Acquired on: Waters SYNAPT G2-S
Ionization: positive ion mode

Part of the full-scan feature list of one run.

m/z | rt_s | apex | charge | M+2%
510.264 | 205 | 1.4e3 | - | -
689.213 | 205 | 1.2e3 | - | -
144.045 | 205 | 1.2e3 | - | -
425.207 | 205 | 9.8e2 | - | -
506.732 | 205 | 8.5e2 | - | -
498.257 | 209 | 6.8e3 | 2 | -
487.266 | 209 | 6.4e3 | - | -
249.134 | 209 | 4.8e3 | - | -
808.140 | 209 | 4.8e3 | - | -
142.065 | 209 | 4.2e3 | - | -
243.044 | 209 | 3.8e3 | - | -
656.261 | 209 | 3.0e3 | 1 | -
130.065 | 209 | 2.9e3 | - | -
452.248 | 209 | 2.7e3 | - | -
468.243 | 209 | 2.7e3 | 1 | -
160.076 | 209 | 2.2e3 | - | -
110.071 | 209 | 2.0e3 | - | -
339.054 | 209 | 1.8e3 | - | -
265.034 | 209 | 1.8e3 | - | -
434.226 | 209 | 1.7e3 | 2 | -
311.031 | 209 | 1.6e3 | - | -
205.096 | 209 | 1.3e3 | - | -
350.217 | 209 | 1.2e3 | - | -
214.018 | 209 | 1.1e3 | - | -
272.172 | 209 | 1.0e3 | - | -
145.061 | 209 | 9.6e2 | - | -
425.183 | 209 | 6.0e2 | - | -
252.073 | 213 | 8.1e3 | - | -
557.251 | 213 | 2.6e3 | 2 | -
381.211 | 213 | 2.4e3 | - | -
380.194 | 213 | 2.3e3 | - | -
426.194 | 213 | 9.6e2 | - | -
230.095 | 218 | 6.1e3 | - | -
262.083 | 218 | 4.9e3 | - | -
427.731 | 218 | 3.0e3 | - | -
423.236 | 218 | 2.9e3 | 2 | -
543.286 | 218 | 2.3e3 | - | -
363.165 | 218 | 1.5e3 | - | -
689.202 | 218 | 1.3e3 | - | -
451.748 | 218 | 1.0e3 | - | -
117.070 | 218 | 9.9e2 | - | -
377.199 | 218 | 8.3e2 | - | -
444.245 | 218 | 8.2e2 | - | -
594.299 | 218 | 6.2e2 | - | -
280.122 | 221 | 3.6e3 | - | -
281.106 | 221 | 3.2e3 | - | -
440.755 | 221 | 2.1e3 | - | -
602.298 | 221 | 2.0e3 | - | -
543.537 | 221 | 1.2e3 | - | -
433.233 | 221 | 9.2e2 | - | -
175.119 | 221 | 8.0e2 | - | -
276.179 | 226 | 3.9e3 | - | -
373.216 | 226 | 2.8e3 | - | -
157.082 | 226 | 1.3e3 | - | -
123.079 | 226 | 1.0e3 | - | -
370.205 | 226 | 1.0e3 | - | -
455.758 | 226 | 8.5e2 | - | -
214.918 | 226 | 8.3e2 | - | -
201.888 | 226 | 7.1e2 | - | -
476.187 | 230 | 4.6e3 | - | -
579.282 | 230 | 1.6e3 | - | -
436.233 | 230 | 8.5e2 | - | -
250.900 | 230 | 6.7e2 | - | -
427.252 | 235 | 2.8e3 | - | -
515.254 | 235 | 1.8e3 | - | -
414.219 | 235 | 1.4e3 | - | -
421.215 | 235 | 1.3e3 | - | -
499.254 | 235 | 9.5e2 | - | -
383.735 | 235 | 8.8e2 | - | -
462.085 | 235 | 8.1e2 | - | -
539.723 | 235 | 7.7e2 | - | -
444.226 | 235 | 7.3e2 | - | -
493.262 | 238 | 1.8e3 | - | -
530.772 | 238 | 1.5e3 | - | -
412.708 | 238 | 1.3e3 | - | -
288.203 | 238 | 1.1e3 | - | -
398.173 | 242 | 8.2e3 | - | -
354.184 | 242 | 6.8e3 | - | -
152.071 | 242 | 6.4e3 | - | -
846.092 | 242 | 2.2e3 | - | -
430.216 | 242 | 1.5e3 | - | -
424.739 | 242 | 1.3e3 | - | -
456.260 | 242 | 1.3e3 | - | -
407.228 | 242 | 1.1e3 | - | -
147.077 | 242 | 9.1e2 | - | -
416.222 | 242 | 9.1e2 | - | -
497.098 | 242 | 9.0e2 | - | -
273.119 | 242 | 7.5e2 | - | -
138.964 | 242 | 6.3e2 | - | -
520.932 | 247 | 5.0e3 | 3 | -
251.137 | 247 | 3.5e3 | - | -
388.207 | 247 | 3.5e3 | - | -
434.716 | 247 | 3.2e3 | - | -
382.728 | 247 | 2.2e3 | - | -
477.046 | 247 | 1.9e3 | - | -
412.557 | 247 | 1.7e3 | - | -
434.967 | 247 | 1.7e3 | - | -
475.264 | 247 | 1.4e3 | - | -
586.278 | 247 | 1.1e3 | - | -
439.516 | 247 | 1.1e3 | - | -
615.286 | 247 | 9.2e2 | - | -
579.951 | 247 | 7.5e2 | - | -
173.128 | 250 | 7.8e3 | - | -
302.195 | 250 | 7.8e3 | - | -
230.095 | 250 | 7.0e3 | - | -
229.154 | 250 | 4.6e3 | - | -
301.098 | 250 | 4.2e3 | - | -
840.079 | 250 | 3.5e3 | - | -
461.080 | 250 | 3.1e3 | - | -
173.080 | 250 | 2.3e3 | - | -
531.275 | 250 | 1.1e3 | - | -
211.144 | 250 | 1.1e3 | - | -
429.246 | 250 | 1.0e3 | - | -
489.228 | 250 | 9.5e2 | - | -
405.222 | 250 | 9.0e2 | - | -
402.209 | 250 | 8.8e2 | - | -
401.249 | 255 | 4.8e3 | - | -
420.039 | 255 | 2.7e3 | - | -
608.305 | 255 | 1.9e3 | - | -
369.223 | 255 | 1.3e3 | - | -
616.307 | 255 | 1.3e3 | - | -
493.018 | 255 | 1.2e3 | - | -
381.225 | 255 | 1.0e3 | - | -
379.197 | 255 | 9.9e2 | - | -
550.282 | 255 | 9.0e2 | - | -
192.949 | 255 | 7.1e2 | - | -
104.107 | 255 | 6.4e2 | - | -
472.242 | 255 | 6.3e2 | - | -
543.282 | 259 | 3.8e3 | - | -
306.658 | 259 | 1.2e3 | - | -
413.059 | 259 | 1.1e3 | - | -
539.277 | 259 | 1.1e3 | - | -
207.112 | 264 | 8.8e3 | - | -
824.109 | 264 | 7.9e3 | 1 | 12
839.072 | 264 | 6.6e3 | - | -
830.124 | 264 | 6.6e3 | 1 | -
117.070 | 264 | 4.6e3 | - | -
214.018 | 264 | 3.9e3 | - | -
841.079 | 264 | 1.4e3 | 1 | -
510.265 | 264 | 1.0e3 | - | -
847.091 | 264 | 8.6e2 | - | -
604.290 | 268 | 2.6e3 | - | -
458.111 | 268 | 1.5e3 | - | -
420.541 | 268 | 1.1e3 | - | -
493.273 | 268 | 9.2e2 | - | -
245.058 | 271 | 2.6e3 | - | -
285.097 | 271 | 1.5e3 | - | -
501.264 | 271 | 1.3e3 | - | -
639.199 | 276 | 6.0e3 | - | -
271.116 | 276 | 4.3e3 | - | -
451.229 | 276 | 3.5e3 | - | -
315.107 | 276 | 1.7e3 | - | -
601.307 | 276 | 1.5e3 | - | -
588.293 | 276 | 1.3e3 | - | -
457.110 | 280 | 7.1e3 | - | -
411.235 | 280 | 5.5e3 | - | -
805.398 | 280 | 4.9e3 | - | -
479.091 | 280 | 4.6e3 | - | -
434.466 | 280 | 3.9e3 | - | -
478.783 | 280 | 2.5e3 | 2 | -
564.293 | 280 | 2.4e3 | - | -
550.272 | 280 | 2.0e3 | - | -
552.265 | 280 | 6.9e2 | - | -
578.954 | 285 | 6.6e3 | 3 | -
485.258 | 285 | 2.3e3 | - | -
589.307 | 285 | 2.2e3 | - | -
430.213 | 285 | 1.6e3 | - | -
475.122 | 285 | 1.4e3 | - | -
235.060 | 285 | 1.2e3 | - | -
147.076 | 285 | 1.0e3 | - | -
308.088 | 285 | 9.0e2 | - | -
647.316 | 289 | 4.1e3 | - | -
114.091 | 289 | 2.2e3 | - | -
490.742 | 289 | 2.0e3 | - | -
646.312 | 289 | 1.9e3 | - | -
423.220 | 289 | 1.5e3 | - | -
496.253 | 289 | 1.5e3 | - | -
421.218 | 294 | 4.0e3 | - | -
519.266 | 294 | 2.9e3 | - | -
537.271 | 294 | 2.7e3 | - | -
408.232 | 294 | 1.4e3 | - | -
424.219 | 294 | 1.2e3 | - | -
279.093 | 297 | 8.8e3 | - | -
229.154 | 297 | 5.9e3 | - | -
551.299 | 297 | 5.8e3 | 2 | -
116.071 | 297 | 4.9e3 | - | -
514.288 | 297 | 3.4e3 | - | -
521.594 | 297 | 2.2e3 | - | -
626.308 | 297 | 1.9e3 | - | -
668.299 | 297 | 1.7e3 | - | -
273.118 | 297 | 1.7e3 | - | -
536.267 | 297 | 1.5e3 | - | -
646.284 | 297 | 1.4e3 | - | -
518.253 | 297 | 1.3e3 | - | -
629.321 | 297 | 1.2e3 | - | -
666.293 | 297 | 8.0e2 | - | -
464.775 | 301 | 5.9e3 | - | -
637.329 | 301 | 5.9e3 | - | -
709.764 | 301 | 4.9e3 | - | -
562.286 | 301 | 3.0e3 | - | -
594.295 | 301 | 2.1e3 | - | -
659.318 | 301 | 1.9e3 | - | -
580.284 | 301 | 1.7e3 | - | -
599.289 | 301 | 1.6e3 | - | -
525.279 | 301 | 1.4e3 | - | -
628.810 | 301 | 1.2e3 | - | -
597.291 | 301 | 1.1e3 | - | -
570.272 | 301 | 1.0e3 | - | -
657.320 | 306 | 3.3e3 | - | -
490.261 | 306 | 3.3e3 | - | -
668.319 | 306 | 2.1e3 | - | -
519.113 | 306 | 2.0e3 | - | -
491.255 | 306 | 1.7e3 | - | -
602.301 | 306 | 1.4e3 | - | -
571.295 | 306 | 1.3e3 | - | -
547.269 | 306 | 1.2e3 | - | -
596.298 | 306 | 1.1e3 | - | -
648.294 | 310 | 7.0e3 | 1 | -
644.307 | 310 | 2.6e3 | - | -
463.253 | 310 | 2.2e3 | - | -
431.226 | 310 | 1.6e3 | - | -
661.312 | 310 | 1.5e3 | - | -
633.304 | 310 | 1.5e3 | - | -
225.110 | 310 | 1.4e3 | - | -
326.206 | 310 | 1.3e3 | - | -
153.996 | 315 | 7.3e3 | - | -
458.249 | 315 | 2.2e3 | - | -
554.292 | 315 | 1.7e3 | - | -
395.212 | 315 | 1.4e3 | - | -
697.339 | 315 | 1.2e3 | - | -
609.304 | 315 | 1.1e3 | - | -
505.271 | 315 | 1.1e3 | - | -
429.242 | 315 | 1.1e3 | - | -
553.269 | 315 | 1.1e3 | - | -
133.086 | 318 | 5.4e3 | - | -
474.751 | 318 | 3.8e3 | - | -
593.286 | 318 | 2.2e3 | 2 | -
576.788 | 318 | 2.2e3 | - | -
839.276 | 318 | 2.1e3 | - | -
280.096 | 318 | 2.1e3 | - | -
604.283 | 318 | 2.0e3 | - | -
632.305 | 318 | 1.3e3 | - | -
635.312 | 318 | 1.2e3 | - | -
658.834 | 323 | 8.1e3 | 2 | -
708.355 | 323 | 4.7e3 | - | -
487.251 | 323 | 4.2e3 | - | -
480.241 | 323 | 3.8e3 | - | -
381.211 | 323 | 2.6e3 | - | -
405.210 | 323 | 2.0e3 | - | -
129.102 | 323 | 1.9e3 | - | -
827.398 | 323 | 1.9e3 | - | -
617.320 | 323 | 1.6e3 | - | -
383.227 | 323 | 1.5e3 | - | -
537.259 | 323 | 1.3e3 | - | -
533.253 | 323 | 1.3e3 | - | -
308.089 | 323 | 1.2e3 | - | -
590.301 | 327 | 4.9e3 | - | -
590.047 | 327 | 2.8e3 | - | -
463.238 | 327 | 2.7e3 | - | -
552.276 | 327 | 2.4e3 | - | -
601.327 | 327 | 2.2e3 | - | -
590.321 | 327 | 2.0e3 | - | -
507.256 | 327 | 2.0e3 | - | -
446.233 | 327 | 1.8e3 | - | -
136.076 | 327 | 1.7e3 | - | -
585.305 | 327 | 1.7e3 | - | -
608.951 | 327 | 1.6e3 | 3 | -
563.283 | 327 | 1.6e3 | - | -
379.193 | 327 | 1.5e3 | - | -
766.360 | 327 | 1.5e3 | - | -
590.797 | 327 | 1.4e3 | - | -
617.301 | 327 | 1.2e3 | - | -
839.658 | 327 | 1.1e3 | - | -
480.775 | 331 | 8.8e3 | - | -
246.123 | 331 | 5.8e3 | - | -
531.265 | 331 | 4.1e3 | 1 | -
708.843 | 331 | 3.0e3 | - | -
640.329 | 331 | 2.7e3 | - | -
710.368 | 331 | 2.5e3 | - | -
633.322 | 331 | 1.9e3 | - | -
569.286 | 331 | 1.4e3 | - | -
524.273 | 331 | 1.4e3 | - | -
577.278 | 331 | 1.3e3 | - | -
566.286 | 331 | 1.3e3 | - | -
569.262 | 331 | 1.3e3 | - | -
610.304 | 331 | 1.2e3 | - | -
564.782 | 331 | 1.1e3 | - | -
605.300 | 331 | 1.1e3 | - | -
465.276 | 336 | 8.4e3 | - | -
530.271 | 336 | 4.7e3 | - | -
681.348 | 336 | 4.2e3 | - | -
516.273 | 336 | 3.0e3 | - | -
491.243 | 336 | 2.4e3 | - | -
406.215 | 336 | 2.2e3 | - | -
574.287 | 336 | 2.2e3 | - | -
542.260 | 336 | 2.1e3 | - | -
596.978 | 336 | 2.1e3 | - | -
602.310 | 336 | 2.0e3 | - | -
574.772 | 336 | 1.8e3 | - | -
441.218 | 336 | 1.7e3 | - | -
538.262 | 336 | 1.7e3 | - | -
618.299 | 336 | 1.6e3 | - | -
553.284 | 336 | 1.5e3 | - | -
663.320 | 336 | 1.4e3 | - | -
643.273 | 336 | 9.7e2 | - | -
699.342 | 336 | 9.6e2 | - | -
511.265 | 339 | 7.1e3 | - | -
540.277 | 339 | 6.2e3 | 2 | -
425.225 | 339 | 3.0e3 | - | -
567.279 | 339 | 2.7e3 | - | -
588.284 | 339 | 2.6e3 | - | -
662.337 | 339 | 2.2e3 | - | -
533.284 | 339 | 2.2e3 | - | -
468.280 | 339 | 2.1e3 | - | -
583.303 | 339 | 2.0e3 | - | -
839.151 | 339 | 1.9e3 | - | -
550.291 | 339 | 1.6e3 | - | -
506.264 | 339 | 1.4e3 | - | -
268.910 | 339 | 1.2e3 | - | -
634.297 | 339 | 1.0e3 | - | -
629.304 | 339 | 9.9e2 | - | -
492.144 | 344 | 7.1e3 | - | -
502.757 | 344 | 2.0e3 | - | -
547.281 | 344 | 1.9e3 | - | -
778.366 | 344 | 1.8e3 | - | -
405.222 | 344 | 1.6e3 | - | -
604.296 | 344 | 1.3e3 | - | -
520.282 | 348 | 8.4e3 | - | -
603.449 | 348 | 5.3e3 | - | -
658.350 | 348 | 4.7e3 | - | -
584.293 | 348 | 3.8e3 | - | -
693.373 | 348 | 2.9e3 | - | -
508.103 | 348 | 2.4e3 | - | -
550.277 | 348 | 2.3e3 | - | -
428.035 | 348 | 2.2e3 | - | -
625.318 | 348 | 2.2e3 | - | -
549.267 | 348 | 1.9e3 | - | -
665.330 | 348 | 1.9e3 | - | -
554.272 | 348 | 1.6e3 | - | -
195.912 | 348 | 1.6e3 | - | -
754.308 | 348 | 1.6e3 | - | -
578.286 | 348 | 1.6e3 | - | -
668.324 | 348 | 1.1e3 | - | -
658.835 | 353 | 9.2e3 | 2 | -
511.515 | 353 | 7.6e3 | - | -
572.269 | 353 | 3.2e3 | - | -
561.279 | 353 | 3.1e3 | 2 | -
497.113 | 353 | 2.9e3 | 2 | -
829.415 | 353 | 2.9e3 | - | -
623.316 | 353 | 2.8e3 | - | -
650.317 | 353 | 1.5e3 | - | -
561.293 | 353 | 1.3e3 | - | -
645.291 | 353 | 1.2e3 | - | -
566.192 | 353 | 1.1e3 | - | -
139.988 | 353 | 1.0e3 | - | -
839.073 | 357 | 5.1e3 | - | -
603.651 | 357 | 4.4e3 | - | -
830.122 | 357 | 4.0e3 | - | -
603.850 | 357 | 3.9e3 | - | -
824.109 | 357 | 3.2e3 | - | -
665.342 | 357 | 2.8e3 | - | -
420.039 | 357 | 2.7e3 | - | -
594.755 | 357 | 2.3e3 | - | -
553.291 | 357 | 2.3e3 | - | -
571.283 | 357 | 2.1e3 | - | -
301.074 | 357 | 1.9e3 | - | -
583.268 | 357 | 1.8e3 | - | -
762.883 | 357 | 1.7e3 | - | -
587.301 | 357 | 1.5e3 | - | -
601.282 | 357 | 1.2e3 | - | -
506.279 | 360 | 3.4e3 | - | -
723.361 | 360 | 1.9e3 | - | -
534.256 | 360 | 1.7e3 | - | -
638.307 | 360 | 1.3e3 | - | -
551.267 | 365 | 2.6e3 | - | -
471.228 | 365 | 2.2e3 | - | -
514.260 | 365 | 2.2e3 | - | -
513.758 | 365 | 2.1e3 | - | -
585.263 | 365 | 1.8e3 | - | -
137.987 | 365 | 1.5e3 | - | -
844.652 | 365 | 1.4e3 | - | -
664.323 | 365 | 1.3e3 | - | -
595.299 | 365 | 1.2e3 | - | -
693.332 | 365 | 9.6e2 | - | -
493.765 | 369 | 8.1e3 | - | -
582.298 | 369 | 3.5e3 | - | -
728.377 | 369 | 3.2e3 | - | -
549.281 | 369 | 2.3e3 | - | -
423.221 | 369 | 2.2e3 | - | -
263.138 | 369 | 2.1e3 | - | -
717.360 | 369 | 2.1e3 | - | -
757.363 | 369 | 1.9e3 | - | -
653.326 | 374 | 3.7e3 | - | -
461.081 | 374 | 3.2e3 | - | -
597.297 | 374 | 1.4e3 | - | -
214.917 | 374 | 1.3e3 | - | -
208.943 | 374 | 1.3e3 | - | -
151.922 | 374 | 1.1e3 | - | -
590.295 | 378 | 5.8e3 | - | -
498.272 | 378 | 5.0e3 | - | -
